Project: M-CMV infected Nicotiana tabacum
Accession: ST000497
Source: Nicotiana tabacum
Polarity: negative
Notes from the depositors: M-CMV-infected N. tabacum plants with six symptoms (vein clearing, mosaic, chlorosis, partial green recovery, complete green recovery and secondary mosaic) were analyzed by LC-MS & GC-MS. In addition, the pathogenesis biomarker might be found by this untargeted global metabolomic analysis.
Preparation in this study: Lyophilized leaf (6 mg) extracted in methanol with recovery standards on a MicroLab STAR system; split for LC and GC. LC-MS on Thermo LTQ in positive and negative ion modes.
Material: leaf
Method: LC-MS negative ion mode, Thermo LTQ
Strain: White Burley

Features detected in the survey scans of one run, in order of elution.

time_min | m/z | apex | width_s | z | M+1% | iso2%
3.20 | 445.1 | 7.5e2 | 3 | - | - | -
3.20 | 544.5 | 7.0e2 | 3 | - | - | -
3.20 | 671.4 | 6.5e2 | 1 | - | - | -
3.21 | 465.3 | 1.1e3 | 7 | - | - | -
3.21 | 357.3 | 7.7e2 | 7 | - | - | -
3.21 | 686.4 | 8.8e2 | 3 | - | - | -
3.21 | 405.2 | 8.2e2 | 5 | - | - | -
3.21 | 313.1 | 6.4e2 | 5 | - | - | -
3.21 | 525.9 | 5.5e2 | 5 | - | - | -
3.21 | 764.9 | 5.4e2 | 3 | - | - | -
3.22 | 229.2 | 4.1e3 | 3 | - | - | -
3.22 | 684.3 | 2.1e3 | 3 | 1 | 38 | -
3.22 | 237.0 | 1.6e3 | 3 | - | - | -
3.22 | 449.4 | 6.7e2 | 6 | - | - | -
3.22 | 275.1 | 6.5e2 | 4 | - | - | -
3.22 | 325.0 | 5.7e2 | 10 | - | - | -
3.23 | 467.3 | 1.4e3 | 3 | - | - | -
3.23 | 422.8 | 6.3e2 | 5 | - | - | -
3.23 | 332.9 | 5.5e2 | 4 | - | - | -
3.23 | 596.5 | 5.1e2 | 7 | - | - | -
3.24 | 657.4 | 3.1e3 | 4 | 1 | 31 | 19
3.24 | 250.6 | 2.1e3 | 10 | - | - | -
3.24 | 720.3 | 1.7e3 | 3 | 1 | 60 | 16
3.24 | 348.6 | 1.6e3 | 3 | - | - | -
3.24 | 557.3 | 1.2e3 | 5 | 1 | 40 | 18
3.24 | 349.4 | 1.1e3 | 2 | - | - | -
3.24 | 693.3 | 1.0e3 | 2 | 1 | 48 | -
3.24 | 736.2 | 9.1e2 | 3 | 1 | 56 | -
3.24 | 760.5 | 7.0e2 | 3 | - | - | -
3.24 | 758.4 | 6.2e2 | 4 | - | - | -
3.24 | 743.4 | 4.8e2 | 3 | - | - | -
3.25 | 573.1 | 3.1e3 | 4 | 1 | 26 | -
3.25 | 365.3 | 6.1e2 | 3 | - | - | -
3.25 | 742.3 | 5.8e2 | 3 | - | - | -
3.25 | 579.1 | 5.3e2 | 5 | - | - | -
3.25 | 580.2 | 5.2e2 | 6 | - | - | -
3.25 | 234.2 | 4.7e2 | 13 | - | - | -
3.26 | 413.1 | 8.6e2 | 6 | - | - | -
3.26 | 581.0 | 6.1e2 | 3 | - | - | -
3.26 | 220.1 | 6.0e2 | 2 | - | - | -
3.26 | 595.2 | 5.5e2 | 6 | - | - | -
3.26 | 780.3 | 5.1e2 | 2 | - | - | -
3.27 | 731.1 | 4.0e3 | 2 | 1 | 35 | -
3.27 | 451.4 | 1.7e3 | 2 | 1 | 26 | -
3.27 | 871.4 | 1.3e3 | 3 | - | - | -
3.27 | 156.3 | 8.2e2 | 3 | - | - | -
3.27 | 373.2 | 7.6e2 | 3 | - | - | -
3.27 | 364.3 | 7.1e2 | 6 | - | - | -
3.27 | 480.2 | 6.4e2 | 3 | - | - | -
3.27 | 459.4 | 5.1e2 | 5 | - | - | -
3.27 | 670.4 | 9.6e2 | 2 | - | - | -
3.27 | 671.4 | 7.3e2 | 4 | - | - | -
3.27 | 427.2 | 5.9e2 | 10 | - | - | -
3.27 | 299.2 | 5.4e2 | 5 | - | - | -
3.27 | 458.3 | 5.2e2 | 7 | - | - | -
3.27 | 196.2 | 4.6e2 | 3 | - | - | -
3.28 | 236.7 | 1.7e3 | 19 | - | - | -
3.28 | 314.6 | 6.7e2 | 5 | - | - | -
3.28 | 342.2 | 6.6e2 | 3 | - | - | -
3.28 | 577.2 | 6.2e2 | 8 | - | - | -
3.28 | 593.1 | 4.7e2 | 4 | - | - | -
3.29 | 907.1 | 1.1e3 | 4 | 1 | 60 | -
3.29 | 372.6 | 6.1e2 | 4 | - | - | -
3.29 | 412.5 | 4.6e2 | 15 | - | - | -
3.29 | 508.3 | 4.6e2 | 6 | - | - | -
3.30 | 413.3 | 8.2e2 | 6 | - | - | -
3.30 | 340.1 | 4.6e2 | 5 | - | - | -
3.31 | 475.3 | 2.5e3 | 2 | 1 | 25 | 12
3.31 | 518.8 | 2.3e3 | 3 | 1 | 30 | -
3.31 | 425.2 | 9.4e2 | 2 | - | - | -
3.31 | 339.1 | 5.1e2 | 3 | - | - | -
3.32 | 417.3 | 3.1e3 | 2 | - | - | -
3.32 | 521.1 | 3.0e3 | 3 | - | - | -
3.32 | 317.4 | 1.1e3 | 8 | - | - | -
3.32 | 872.5 | 7.1e2 | 5 | - | - | -
3.32 | 652.2 | 6.4e2 | 4 | 1 | 59 | -
3.32 | 388.8 | 5.5e2 | 6 | - | - | -
3.32 | 369.3 | 4.5e2 | 8 | - | - | -
3.32 | 836.8 | 2.4e3 | 4 | - | - | -
3.32 | 680.9 | 1.5e3 | 2 | - | - | -
3.32 | 429.2 | 1.5e3 | 2 | - | - | -
3.32 | 401.1 | 1.3e3 | 3 | - | - | -
3.32 | 333.0 | 6.0e2 | 3 | - | - | -
3.32 | 480.4 | 5.7e2 | 2 | - | - | -
3.33 | 160.3 | 1.2e3 | 7 | - | - | -
3.33 | 192.3 | 1.2e3 | 3 | - | - | -
3.33 | 859.3 | 8.1e2 | 3 | - | - | -
3.34 | 379.3 | 8.6e2 | 4 | - | - | -
3.34 | 224.2 | 6.0e2 | 7 | - | - | -
3.35 | 415.2 | 2.9e3 | 5 | 1 | 25 | -
3.35 | 717.2 | 6.3e2 | 5 | - | - | -
3.35 | 296.4 | 5.0e2 | 4 | - | - | -
3.35 | 353.1 | 4.7e2 | 12 | - | - | -
3.36 | 700.4 | 2.3e3 | 3 | 1 | 50 | -
3.36 | 604.3 | 5.5e2 | 2 | - | - | -
3.36 | 331.2 | 5.1e2 | 8 | - | - | -
3.36 | 461.3 | 5.0e2 | 16 | - | - | -
3.37 | 465.2 | 1.2e3 | 4 | - | - | -
3.37 | 258.8 | 9.0e2 | 26 | - | - | -
3.37 | 441.2 | 8.6e2 | 3 | 1 | 41 | -
3.37 | 698.6 | 7.0e2 | 7 | - | - | -
3.37 | 938.4 | 6.3e2 | 3 | 1 | 59 | -
3.37 | 328.7 | 5.1e2 | 5 | - | - | -
3.37 | 208.1 | 1.2e3 | 3 | - | - | -
3.37 | 522.0 | 1.2e3 | 4 | 1 | 44 | -
3.37 | 264.4 | 1.1e3 | 9 | - | - | -
3.37 | 869.6 | 7.8e2 | 2 | 1 | 61 | -
3.37 | 266.9 | 7.7e2 | 14 | - | - | -
3.38 | 520.4 | 2.2e3 | 5 | - | - | -
3.38 | 197.0 | 1.4e3 | 26 | - | - | -
3.38 | 447.2 | 9.3e2 | 4 | - | - | -
3.38 | 314.3 | 7.5e2 | 6 | - | - | -
3.38 | 388.7 | 6.3e2 | 8 | - | - | -
3.38 | 359.0 | 5.1e2 | 2 | - | - | -
3.38 | 324.6 | 4.9e2 | 2 | - | - | -
3.39 | 431.1 | 3.5e3 | 2 | 1 | 22 | -
3.39 | 206.6 | 2.2e3 | 7 | - | - | -
3.39 | 272.4 | 8.9e2 | 3 | - | - | -
3.39 | 670.2 | 6.1e2 | 4 | - | - | -
3.39 | 430.6 | 5.6e2 | 3 | - | - | -
3.40 | 686.4 | 1.2e3 | 7 | - | - | -
3.40 | 825.2 | 7.5e2 | 2 | 1 | 69 | -
3.40 | 258.4 | 6.7e2 | 9 | - | - | -
3.40 | 785.6 | 5.4e2 | 3 | - | - | -
3.40 | 861.4 | 4.9e2 | 7 | - | - | -
3.40 | 391.3 | 4.8e2 | 5 | - | - | -
3.40 | 685.0 | 4.8e2 | 4 | - | - | -
3.40 | 860.3 | 4.7e2 | 5 | - | - | -
3.40 | 396.8 | 4.7e2 | 10 | - | - | -
3.41 | 250.8 | 2.2e3 | 19 | - | - | -
3.41 | 223.0 | 1.4e3 | 12 | - | - | -
3.42 | 111.1 | 1.7e3 | 4 | - | - | -
3.42 | 220.4 | 1.6e3 | 2 | - | - | -
3.42 | 979.3 | 1.2e3 | 3 | 1 | 57 | -
3.42 | 233.1 | 1.0e3 | 25 | - | - | -
3.42 | 282.4 | 1.0e3 | 4 | - | - | -
3.42 | 953.5 | 9.4e2 | 2 | - | - | -
3.42 | 206.2 | 8.5e2 | 4 | - | - | -
3.42 | 595.3 | 4.7e2 | 5 | - | - | -
3.43 | 819.2 | 2.4e3 | 2 | 1 | 46 | -
3.43 | 488.4 | 1.2e3 | 7 | 1 | 45 | -
3.43 | 463.3 | 1.1e3 | 2 | - | - | -
3.43 | 439.3 | 1.1e3 | 4 | - | - | -
3.43 | 85.1 | 9.9e2 | 63 | - | - | -
3.43 | 855.5 | 4.8e2 | 5 | - | - | -
3.43 | 309.2 | 4.6e2 | 16 | - | - | -
3.44 | 619.1 | 1.2e3 | 3 | - | - | -
3.44 | 921.2 | 9.2e2 | 4 | - | - | -
3.44 | 803.1 | 4.6e2 | 4 | - | - | -
3.45 | 243.1 | 3.6e3 | 4 | - | - | -
3.45 | 245.0 | 2.8e3 | 2 | - | - | -
3.45 | 114.0 | 2.0e3 | 30 | - | - | -
3.45 | 86.4 | 1.4e3 | 3 | - | - | -
3.45 | 118.1 | 1.4e3 | 39 | - | - | -
3.45 | 144.2 | 1.4e3 | 18 | - | - | -
3.45 | 246.1 | 8.9e2 | 3 | - | - | -
3.45 | 521.3 | 5.4e2 | 5 | - | - | -
3.45 | 908.3 | 5.1e2 | 2 | - | - | -
3.45 | 264.1 | 4.9e2 | 4 | - | - | -
3.45 | 569.3 | 4.8e2 | 5 | - | - | -
3.45 | 854.5 | 4.7e2 | 9 | - | - | -
3.46 | 836.8 | 2.4e3 | 4 | - | - | -
3.46 | 341.3 | 2.3e3 | 2 | 1 | 33 | -
3.46 | 456.3 | 1.3e3 | 4 | - | - | -
3.46 | 532.8 | 9.4e2 | 2 | - | - | -
3.46 | 457.3 | 8.8e2 | 3 | - | - | -
3.46 | 479.3 | 8.5e2 | 3 | - | - | -
3.46 | 418.5 | 7.9e2 | 8 | - | - | -
3.46 | 575.1 | 7.8e2 | 2 | - | - | -
3.46 | 983.4 | 5.6e2 | 5 | - | - | -
3.46 | 897.3 | 5.5e2 | 4 | - | - | -
3.46 | 523.1 | 4.7e2 | 2 | - | - | -
3.46 | 674.2 | 4.7e2 | 3 | 1 | 58 | -
3.46 | 714.4 | 4.6e2 | 3 | - | - | -
3.47 | 402.1 | 3.0e3 | 2 | 1 | 39 | -
3.47 | 343.3 | 2.5e3 | 3 | - | - | -
3.47 | 221.0 | 2.1e3 | 3 | - | - | -
3.47 | 454.3 | 1.6e3 | 4 | - | - | -
3.47 | 518.1 | 1.6e3 | 2 | - | - | -
3.47 | 404.2 | 1.6e3 | 2 | 1 | 34 | 29
3.47 | 814.2 | 1.3e3 | 2 | 1 | 41 | -
3.47 | 539.1 | 1.3e3 | 2 | - | - | -
3.47 | 709.4 | 1.1e3 | 6 | 1 | 42 | -
3.47 | 491.1 | 9.9e2 | 1 | - | - | -
3.47 | 477.1 | 9.7e2 | 3 | 1 | 45 | -
3.47 | 852.6 | 9.7e2 | 3 | 1 | 84 | -
3.47 | 317.5 | 9.0e2 | 27 | - | - | -
3.47 | 311.2 | 6.0e2 | 8 | - | - | -
3.47 | 426.5 | 5.0e2 | 14 | - | - | -
3.47 | 859.0 | 4.8e2 | 2 | - | - | -
3.47 | 954.2 | 1.8e3 | 2 | 1 | 49 | 21
3.47 | 775.4 | 1.1e3 | 2 | 1 | 48 | -
3.47 | 700.4 | 9.0e2 | 2 | - | - | -
3.47 | 701.4 | 6.9e2 | 3 | - | - | -
3.47 | 835.4 | 5.2e2 | 3 | - | - | -
3.47 | 266.4 | 5.2e2 | 12 | - | - | -
3.48 | 417.4 | 1.4e3 | 2 | - | - | -
3.48 | 803.4 | 1.4e3 | 2 | 1 | 44 | -
3.48 | 509.2 | 5.1e2 | 14 | - | - | -
3.49 | 142.2 | 3.7e3 | 2 | - | - | -
3.49 | 136.0 | 1.5e3 | 33 | - | - | -
3.49 | 141.1 | 1.2e3 | 21 | - | - | -
3.49 | 252.1 | 1.1e3 | 3 | - | - | -
3.49 | 455.4 | 8.9e2 | 4 | - | - | -
3.49 | 608.6 | 7.2e2 | 5 | - | - | -
3.49 | 448.4 | 5.0e2 | 6 | - | - | -
3.49 | 272.2 | 4.6e2 | 8 | - | - | -
3.50 | 232.1 | 3.0e3 | 18 | - | - | -
3.50 | 172.1 | 2.8e3 | 31 | - | - | -
3.50 | 170.1 | 2.6e3 | 28 | - | - | -
3.50 | 355.1 | 1.8e3 | 2 | 1 | 39 | -
3.50 | 231.0 | 1.6e3 | 16 | - | - | -
3.50 | 180.1 | 1.4e3 | 29 | - | - | -
3.50 | 519.2 | 1.3e3 | 3 | 1 | 52 | -
3.50 | 337.1 | 7.7e2 | 3 | - | - | -
3.50 | 444.4 | 7.5e2 | 4 | - | - | -
3.50 | 339.2 | 7.3e2 | 3 | - | - | -
3.50 | 108.1 | 7.1e2 | 30 | - | - | -
3.50 | 425.0 | 6.2e2 | 4 | - | - | -
3.50 | 661.5 | 5.7e2 | 4 | - | - | -
3.50 | 560.9 | 5.5e2 | 6 | - | - | -
3.51 | 601.1 | 3.1e3 | 3 | 1 | 17 | 27
3.51 | 600.4 | 1.2e3 | 2 | - | - | -
3.51 | 381.2 | 7.4e2 | 3 | - | - | -
3.51 | 372.6 | 6.9e2 | 10 | - | - | -
3.51 | 325.2 | 6.7e2 | 2 | - | - | -
3.51 | 295.1 | 5.2e2 | 8 | - | - | -
3.52 | 549.3 | 1.9e3 | 4 | 1 | 37 | -
3.52 | 612.0 | 6.0e2 | 4 | - | - | -
3.52 | 518.5 | 4.8e2 | 3 | - | - | -
3.52 | 684.4 | 2.5e3 | 2 | 1 | 38 | -
3.52 | 484.2 | 1.4e3 | 3 | 1 | 39 | -
3.52 | 666.4 | 9.2e2 | 3 | - | - | -
3.52 | 365.1 | 8.9e2 | 3 | - | - | -
3.52 | 505.4 | 8.5e2 | 4 | - | - | -
3.52 | 517.3 | 8.4e2 | 3 | - | - | -
3.52 | 389.1 | 7.2e2 | 11 | - | - | -
3.53 | 486.4 | 1.3e3 | 3 | - | - | -
3.53 | 618.5 | 6.3e2 | 6 | - | - | -
3.53 | 383.2 | 6.3e2 | 12 | - | - | -
3.53 | 506.6 | 5.5e2 | 8 | - | - | -
3.53 | 616.6 | 4.6e2 | 4 | - | - | -
3.54 | 144.2 | 2.6e3 | 5 | - | - | -
3.54 | 442.3 | 1.9e3 | 3 | 1 | 28 | -
3.54 | 154.1 | 1.5e3 | 4 | - | - | -
3.54 | 330.2 | 1.0e3 | 3 | - | - | -
3.54 | 378.2 | 6.5e2 | 4 | - | - | -
3.54 | 320.8 | 5.8e2 | 10 | - | - | -
3.55 | 343.1 | 2.4e3 | 3 | 1 | 29 | 25
3.55 | 355.1 | 1.7e3 | 4 | - | - | -
3.55 | 884.3 | 1.7e3 | 2 | 1 | 68 | 29
3.55 | 449.2 | 1.5e3 | 3 | - | - | -
3.55 | 272.7 | 9.8e2 | 8 | 1 | 32 | -
3.55 | 267.2 | 5.7e2 | 11 | - | - | -
3.55 | 375.0 | 5.5e2 | 8 | - | - | -
3.55 | 334.4 | 5.1e2 | 14 | - | - | -
3.56 | 127.0 | 2.6e3 | 40 | - | - | -
3.56 | 195.0 | 1.6e3 | 4 | - | - | -
3.56 | 230.1 | 1.1e3 | 22 | - | - | -
3.56 | 212.1 | 1.0e3 | 27 | - | - | -
3.56 | 623.3 | 6.8e2 | 2 | - | - | -
3.56 | 263.1 | 5.7e2 | 7 | - | - | -
3.56 | 328.3 | 5.7e2 | 9 | - | - | -
3.57 | 236.3 | 1.4e3 | 4 | - | - | -
3.57 | 763.0 | 6.0e2 | 6 | - | - | -
3.57 | 577.4 | 5.1e2 | 15 | - | - | -
3.57 | 594.6 | 5.1e2 | 3 | - | - | -
3.57 | 243.0 | 2.3e3 | 3 | - | - | -
3.57 | 241.0 | 2.3e3 | 3 | - | - | -
3.57 | 435.3 | 1.1e3 | 3 | - | - | -
3.57 | 369.1 | 9.0e2 | 5 | - | - | -
3.57 | 585.2 | 5.6e2 | 3 | - | - | -
3.57 | 377.0 | 5.5e2 | 5 | - | - | -
3.58 | 490.5 | 2.3e3 | 4 | 1 | 44 | -
3.58 | 206.9 | 2.3e3 | 18 | - | - | -
3.58 | 731.1 | 1.5e3 | 3 | - | - | -
3.58 | 286.0 | 1.3e3 | 3 | - | - | -
3.58 | 573.4 | 8.2e2 | 3 | 1 | 53 | -
3.58 | 509.4 | 7.6e2 | 7 | - | - | -
3.58 | 404.3 | 5.3e2 | 5 | - | - | -
3.58 | 584.5 | 5.2e2 | 3 | - | - | -
3.58 | 628.9 | 5.0e2 | 4 | - | - | -
3.58 | 497.9 | 5.0e2 | 6 | - | - | -
3.58 | 407.2 | 4.9e2 | 7 | - | - | -
3.58 | 306.6 | 4.5e2 | 3 | - | - | -
3.59 | 490.4 | 3.6e3 | 6 | 1 | 29 | -
3.59 | 518.7 | 2.1e3 | 3 | - | - | -
3.59 | 286.3 | 8.5e2 | 3 | - | - | -
3.59 | 522.4 | 6.8e2 | 5 | - | - | -
3.59 | 540.9 | 5.0e2 | 3 | - | - | -
3.60 | 449.2 | 3.7e3 | 2 | 1 | 26 | -
3.60 | 299.3 | 3.1e3 | 2 | - | - | -
3.60 | 608.5 | 1.5e3 | 2 | - | - | -
3.60 | 519.1 | 1.5e3 | 2 | - | - | -
3.60 | 507.2 | 1.5e3 | 3 | 1 | 43 | -
3.60 | 518.4 | 6.6e2 | 3 | - | - | -
3.60 | 295.3 | 5.2e2 | 28 | - | - | -
3.60 | 347.1 | 5.0e2 | 11 | - | - | -
3.60 | 385.3 | 4.6e2 | 18 | - | - | -
3.60 | 523.5 | 4.6e2 | 6 | - | - | -
3.60 | 260.1 | 4.6e2 | 2 | - | - | -
3.61 | 239.1 | 3.7e3 | 2 | 1 | 25 | -
3.61 | 983.3 | 2.1e3 | 6 | 1 | 72 | 24
3.61 | 535.3 | 1.7e3 | 6 | - | - | -
3.61 | 436.2 | 6.5e2 | 6 | - | - | -
3.61 | 270.3 | 5.4e2 | 34 | - | - | -
3.61 | 386.5 | 4.9e2 | 5 | - | - | -
3.61 | 715.3 | 4.6e2 | 7 | - | - | -
3.62 | 836.4 | 3.0e3 | 3 | - | - | -
3.62 | 451.3 | 1.6e3 | 2 | - | - | -
3.62 | 938.2 | 1.4e3 | 2 | - | - | -
3.62 | 616.2 | 1.2e3 | 2 | 1 | 52 | -
3.62 | 373.2 | 1.1e3 | 3 | 1 | 37 | -
3.62 | 401.3 | 7.4e2 | 5 | - | - | -
3.62 | 421.3 | 5.3e2 | 10 | - | - | -
3.62 | 615.2 | 5.3e2 | 8 | - | - | -
3.62 | 274.8 | 5.3e2 | 7 | - | - | -
3.62 | 858.4 | 5.1e2 | 3 | - | - | -
3.62 | 440.8 | 5.0e2 | 4 | - | - | -
3.62 | 409.1 | 4.6e2 | 10 | - | - | -
3.62 | 789.2 | 3.1e3 | 2 | 1 | 43 | 18
3.62 | 206.3 | 1.3e3 | 3 | - | - | -
3.62 | 865.3 | 1.0e3 | 5 | - | - | -
3.62 | 642.0 | 8.5e2 | 4 | 1 | 51 | -
3.62 | 176.2 | 7.1e2 | 19 | - | - | -
3.62 | 394.4 | 6.8e2 | 3 | - | - | -
3.62 | 645.3 | 6.2e2 | 5 | - | - | -
3.62 | 364.6 | 5.3e2 | 5 | - | - | -
3.62 | 811.1 | 4.7e2 | 3 | - | - | -
3.62 | 597.3 | 4.6e2 | 6 | - | - | -
3.63 | 579.1 | 7.2e2 | 5 | - | - | -
3.63 | 657.6 | 5.7e2 | 2 | - | - | -
3.64 | 228.2 | 3.4e3 | 2 | - | - | -
3.64 | 379.2 | 1.3e3 | 4 | - | - | -
3.64 | 479.2 | 8.7e2 | 3 | - | - | -
3.64 | 273.1 | 8.7e2 | 2 | - | - | -
3.64 | 331.3 | 8.5e2 | 3 | - | - | -
3.64 | 371.3 | 8.3e2 | 5 | - | - | -
3.64 | 218.3 | 6.0e2 | 4 | - | - | -
3.64 | 471.5 | 5.8e2 | 4 | - | - | -
3.64 | 587.4 | 5.4e2 | 17 | - | - | -
3.64 | 598.2 | 5.4e2 | 8 | - | - | -
3.64 | 395.1 | 5.0e2 | 19 | - | - | -
3.64 | 456.2 | 4.8e2 | 4 | - | - | -
3.64 | 905.7 | 4.6e2 | 7 | - | - | -
3.65 | 494.2 | 1.8e3 | 3 | 1 | 36 | -
3.65 | 215.2 | 1.5e3 | 2 | - | - | -
3.65 | 514.4 | 1.4e3 | 2 | - | - | -
3.65 | 393.2 | 1.4e3 | 2 | - | - | -
3.65 | 315.2 | 1.3e3 | 4 | - | - | -
3.65 | 520.1 | 1.2e3 | 2 | 1 | 45 | -
3.65 | 493.4 | 9.7e2 | 3 | - | - | -
3.65 | 489.4 | 9.7e2 | 3 | - | - | -
3.65 | 513.2 | 9.5e2 | 2 | - | - | -
3.65 | 854.4 | 7.0e2 | 4 | - | - | -
3.65 | 487.6 | 6.6e2 | 4 | - | - | -
3.65 | 272.4 | 6.2e2 | 5 | - | - | -
3.65 | 557.3 | 5.7e2 | 4 | - | - | -
3.65 | 903.9 | 5.1e2 | 4 | - | - | -
3.65 | 920.1 | 5.0e2 | 3 | - | - | -
3.65 | 602.1 | 5.0e2 | 5 | - | - | -
3.65 | 474.5 | 4.8e2 | 17 | - | - | -
3.65 | 986.4 | 4.6e2 | 4 | - | - | -
3.66 | 856.7 | 3.9e3 | 2 | 1 | 67 | -
3.66 | 884.0 | 3.7e3 | 4 | 1 | 75 | -
3.66 | 859.0 | 3.4e3 | 4 | 1 | 50 | -
3.66 | 468.4 | 1.8e3 | 2 | 1 | 39 | -
3.66 | 461.4 | 1.8e3 | 2 | 1 | 25 | -
3.66 | 895.4 | 1.5e3 | 2 | - | - | -
3.66 | 883.1 | 1.3e3 | 2 | - | - | -
3.66 | 391.3 | 1.1e3 | 3 | - | - | -
3.66 | 881.1 | 1.1e3 | 3 | - | - | -
3.66 | 564.3 | 4.5e2 | 6 | - | - | -
3.67 | 842.6 | 2.3e3 | 3 | - | - | -
3.67 | 984.3 | 1.4e3 | 6 | - | - | -
3.67 | 882.0 | 1.1e3 | 4 | - | - | -
3.67 | 742.3 | 1.1e3 | 4 | - | - | -
3.67 | 866.3 | 7.1e2 | 4 | - | - | -
3.67 | 855.5 | 6.6e2 | 4 | - | - | -
3.67 | 311.2 | 5.7e2 | 10 | - | - | -
3.67 | 934.6 | 4.7e2 | 5 | - | - | -
3.67 | 389.4 | 4.6e2 | 9 | - | - | -
3.67 | 585.2 | 1.5e3 | 2 | - | - | -
3.67 | 98.2 | 1.4e3 | 26 | - | - | -
3.67 | 483.3 | 9.8e2 | 4 | - | - | -
3.67 | 258.3 | 8.0e2 | 6 | - | - | -
3.67 | 484.4 | 5.5e2 | 4 | - | - | -
3.67 | 925.5 | 5.1e2 | 4 | 1 | 70 | -
3.67 | 467.4 | 4.5e2 | 8 | - | - | -
3.68 | 603.0 | 4.0e3 | 3 | - | - | -
3.68 | 446.4 | 3.8e3 | 2 | 1 | 27 | -
3.68 | 499.2 | 1.2e3 | 3 | - | - | -
3.68 | 585.7 | 6.7e2 | 7 | - | - | -
3.68 | 559.4 | 6.6e2 | 4 | - | - | -
3.68 | 604.9 | 5.1e2 | 6 | - | - | -
3.68 | 665.6 | 4.6e2 | 7 | - | - | -
3.69 | 720.4 | 2.3e3 | 3 | 1 | 33 | -
3.69 | 254.5 | 2.2e3 | 57 | - | - | -
3.69 | 851.3 | 2.0e3 | 3 | 1 | 60 | -
3.69 | 111.1 | 1.9e3 | 14 | - | - | -
